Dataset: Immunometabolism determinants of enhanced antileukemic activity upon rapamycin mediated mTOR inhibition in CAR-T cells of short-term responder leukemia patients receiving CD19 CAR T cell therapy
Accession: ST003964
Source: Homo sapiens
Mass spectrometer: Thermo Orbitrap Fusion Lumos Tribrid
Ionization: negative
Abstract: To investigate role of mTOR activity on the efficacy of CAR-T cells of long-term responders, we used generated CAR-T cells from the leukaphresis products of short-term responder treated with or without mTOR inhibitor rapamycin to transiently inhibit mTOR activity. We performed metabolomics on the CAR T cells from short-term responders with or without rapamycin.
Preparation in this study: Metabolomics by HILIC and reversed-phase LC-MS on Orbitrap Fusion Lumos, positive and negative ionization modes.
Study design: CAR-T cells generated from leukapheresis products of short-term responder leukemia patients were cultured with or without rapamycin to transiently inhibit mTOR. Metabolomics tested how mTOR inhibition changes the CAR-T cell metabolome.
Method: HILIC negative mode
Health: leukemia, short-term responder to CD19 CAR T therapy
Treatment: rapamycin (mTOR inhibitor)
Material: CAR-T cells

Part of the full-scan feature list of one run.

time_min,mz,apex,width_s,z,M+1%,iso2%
6.83,112.981,6.3e4,5,-,-,-
6.85,214.145,4.2e4,72,-,-,-
6.85,243.180,4.1e4,85,-,-,-
6.86,113.036,5.0e4,119,-,-,-
6.86,137.028,4.6e4,75,-,-,-
6.86,213.113,4.4e4,240,-,-,-
6.86,241.996,1.4e5,119,-,-,-
6.86,112.990,1.2e5,21,-,-,-
6.86,264.940,5.1e4,90,-,-,-
6.86,207.953,4.8e4,49,-,-,-
6.86,114.921,4.4e4,2,-,-,-
6.87,285.207,7.5e4,102,-,-,-
6.88,116.934,1.1e5,5,-,-,-
6.88,317.161,5.1e4,97,-,-,-
6.89,209.046,1.8e5,29,-,-,-
6.89,232.925,1.3e5,57,-,-,-
6.89,112.990,9.2e4,26,-,-,-
6.89,207.139,6.1e4,150,-,-,-
6.89,471.224,5.8e4,45,-,-,-
6.89,243.124,5.1e4,244,-,-,-
6.90,285.888,5.5e4,71,-,-,-
6.90,125.036,4.8e4,102,-,-,-
6.90,114.921,4.6e4,4,-,-,-
6.91,327.181,1.0e5,100,-,-,-
6.92,112.981,7.6e4,5,-,-,-
6.92,144.067,4.7e4,110,-,-,-
6.92,116.924,4.5e4,4,-,-,-
6.92,213.186,4.4e4,251,-,-,-
6.93,112.990,1.1e5,30,-,-,-
6.93,213.077,4.7e4,282,-,-,-
6.93,261.074,4.6e4,48,-,-,-
6.93,78.959,4.1e4,32,-,-,-
6.94,267.091,1.7e5,140,-,-,-
6.94,256.961,9.4e4,56,-,-,-
6.94,112.982,7.2e4,6,-,-,-
6.94,346.000,6.1e4,48,-,-,-
6.94,110.025,1.0e5,107,-,-,-
6.94,111.031,6.1e4,85,-,-,-
6.95,109.041,1.9e5,57,-,-,-
6.95,116.934,1.2e5,3,-,-,-
